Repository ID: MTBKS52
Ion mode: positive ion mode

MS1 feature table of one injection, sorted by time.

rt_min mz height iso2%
17.47 565.545 4.7e1 -
17.47 663.458 3.5e1 -
17.47 425.365 2.9e1 -
17.47 484.492 2.3e1 -
17.47 732.734 2.2e1 -
17.48 765.445 6.0e1 -
17.48 628.567 5.9e1 -
17.48 694.489 4.4e1 -
17.48 512.510 4.4e1 -
17.48 611.625 4.1e1 -
17.48 763.521 4.1e1 -
17.48 492.453 3.2e1 -
17.48 654.580 2.8e1 -
17.48 530.467 2.0e1 -
17.48 533.477 1.9e1 -
17.48 516.442 1.8e1 -
17.49 597.605 4.3e1 -
17.49 803.765 3.5e1 -
17.49 1070.481 2.7e1 -
17.50 593.574 6.0e1 -
17.50 664.664 5.6e1 -
17.50 619.597 5.4e1 -
17.50 605.582 4.8e1 -
17.50 684.622 3.9e1 -
17.50 663.668 3.3e1 -
17.50 698.638 3.1e1 -
17.50 518.468 2.9e1 -
17.50 705.707 2.6e1 -
17.50 521.487 2.4e1 -
17.50 143.067 2.2e1 -
17.50 686.653 5.1e1 -
17.50 678.676 4.6e1 -
17.50 617.567 4.1e1 -
17.50 569.571 4.1e1 -
17.50 570.479 3.4e1 -
17.50 726.678 2.7e1 -
17.50 485.491 1.7e1 -
17.51 638.646 6.3e1 -
17.51 609.614 5.3e1 -
17.51 661.648 4.1e1 -
17.51 537.509 3.6e1 -
17.51 530.456 2.1e1 -
17.51 357.269 1.4e1 -
17.52 548.514 6.5e1 -
17.52 605.570 5.7e1 -
17.52 656.609 4.4e1 -
17.52 665.670 4.0e1 -
17.52 603.549 3.7e1 -
17.52 961.569 3.1e1 -
17.52 544.484 2.9e1 -
17.52 511.500 2.3e1 -
17.52 500.517 1.9e1 -
17.52 515.495 1.1e1 -
17.53 595.586 6.0e1 -
17.53 677.666 3.2e1 -
17.53 575.535 3.2e1 -
17.54 534.498 6.7e1 -
17.54 520.484 4.7e1 -
17.54 546.498 4.4e1 -
17.54 519.466 2.5e1 -
17.54 435.347 2.0e1 -
17.54 505.452 1.8e1 -
17.54 738.665 1.1e1 -
17.55 652.673 6.3e1 -
17.55 591.569 4.9e1 -
17.55 577.551 4.8e1 -
17.55 496.483 4.6e1 -
17.55 551.534 4.4e1 -
17.55 700.663 3.5e1 -
17.55 712.660 2.8e1 -
17.55 468.454 2.1e1 -
17.55 676.658 5.7e1 -
17.55 522.493 5.2e1 -
17.55 643.598 2.6e1 -
17.55 313.232 2.1e1 -
17.55 136.020 1.2e1 -
17.56 631.592 4.2e1 -
17.56 684.642 3.1e1 -
17.56 605.896 2.9e1 -
17.56 679.672 2.4e1 -
17.56 490.427 2.3e1 -
17.56 585.597 1.7e1 -
17.56 107.966 1.4e1 -
17.57 685.440 5.5e1 -
17.57 595.598 5.4e1 -
17.57 560.508 4.8e1 -
17.57 688.661 4.6e1 -
17.57 643.581 3.1e1 -
17.57 528.538 2.4e1 -
17.58 562.533 6.7e1 -
17.58 615.559 3.3e1 -
17.58 186.147 2.1e1 -
17.58 515.889 1.9e1 -
17.59 607.594 5.3e1 -
17.59 157.081 4.9e1 -
17.59 870.785 3.8e1 -
17.59 589.537 2.7e1 -
17.60 619.593 4.4e1 -
17.60 577.542 3.6e1 -
17.61 537.914 3.1e1 -
17.61 645.600 2.9e1 -
17.61 530.834 2.9e1 -
17.61 686.428 2.8e1 -
17.61 554.567 5.7e1 -
17.61 469.927 5.1e1 -
17.61 520.477 3.8e1 -
17.61 677.660 3.5e1 -
17.61 673.880 3.4e1 -
17.61 704.695 3.2e1 -
17.61 675.652 2.7e1 -
17.61 787.841 2.3e1 -
17.61 385.289 1.8e1 -
17.61 722.737 1.7e1 -
17.61 683.624 1.7e1 -
17.61 751.788 1.6e1 -
17.62 741.867 4.4e1 -
17.62 605.893 4.1e1 -
17.62 577.554 3.3e1 -
17.62 663.645 2.6e1 -
17.62 629.582 2.6e1 -
17.62 1059.778 2.5e1 -
17.62 991.784 1.8e1 -
17.62 701.694 1.8e1 -
17.62 393.298 1.7e1 -
17.63 616.581 6.3e1 -
17.63 579.565 5.6e1 -
17.63 734.786 4.8e1 -
17.63 413.270 4.2e1 -
17.63 666.685 4.1e1 -
17.63 938.764 4.1e1 -
17.63 870.774 3.9e1 -
17.63 447.898 3.4e1 -
17.63 923.812 2.3e1 -
17.63 573.519 1.9e1 -
17.64 633.601 5.5e1 -
17.64 535.502 3.5e1 -
17.64 1142.711 3.5e1 -
17.64 665.667 2.9e1 -
17.64 145.980 1.6e1 -
17.64 470.465 1.3e1 -
17.65 1110.777 6.5e1 -
17.65 1178.761 6.3e1 -
17.65 467.102 4.7e1 -
17.65 802.786 4.7e1 -
17.65 1006.751 3.8e1 -
17.65 401.933 3.7e1 -
17.65 771.859 2.3e1 -
17.65 1550.628 1.5e1 -
17.66 1246.755 5.0e1 -
17.66 642.585 4.7e1 -
17.66 700.651 3.2e1 -
17.66 945.828 3.1e1 -
17.66 1382.730 3.1e1 -
17.66 1074.739 2.7e1 -
17.66 651.848 2.4e1 -
17.66 1149.764 2.3e1 -
17.66 623.624 5.0e1 -
17.66 647.631 4.5e1 -
17.66 537.903 3.2e1 -
17.66 694.689 3.1e1 -
17.67 1110.793 6.4e1 -
17.67 614.555 4.7e1 -
17.67 688.669 4.3e1 -
17.67 597.612 4.2e1 -
17.67 1314.745 3.9e1 -
17.67 877.843 3.6e1 -
17.67 654.610 3.3e1 -
17.67 1074.722 3.1e1 -
17.67 242.923 3.0e1 -
17.67 533.486 2.9e1 -
17.67 515.883 2.1e1 -
17.67 450.392 2.1e1 -
17.67 227.958 1.9e1 -
17.67 740.702 1.8e1 -
17.67 243.949 1.6e1 -
17.68 509.485 2.5e1 -
17.69 514.529 3.0e1 -
17.69 129.987 3.0e1 -
17.69 744.705 2.1e1 -
17.69 505.459 2.0e1 -
17.69 839.821 1.8e1 -
17.69 454.428 1.7e1 -
17.70 700.663 3.2e1 -
17.70 511.495 2.3e1 -
17.70 1059.781 1.8e1 -
17.70 294.942 1.6e1 -
17.71 676.666 6.5e1 -
17.71 603.569 4.2e1 -
17.71 663.648 3.6e1 -
17.71 659.622 3.5e1 -
17.71 689.662 2.6e1 -
17.71 694.474 2.6e1 -
17.72 635.631 5.1e1 -
17.72 546.500 4.7e1 -
17.72 549.506 4.3e1 -
17.72 656.608 4.1e1 -
17.72 551.526 3.8e1 -
17.72 615.551 3.3e1 -
17.72 492.451 2.7e1 -
17.72 530.451 2.0e1 -
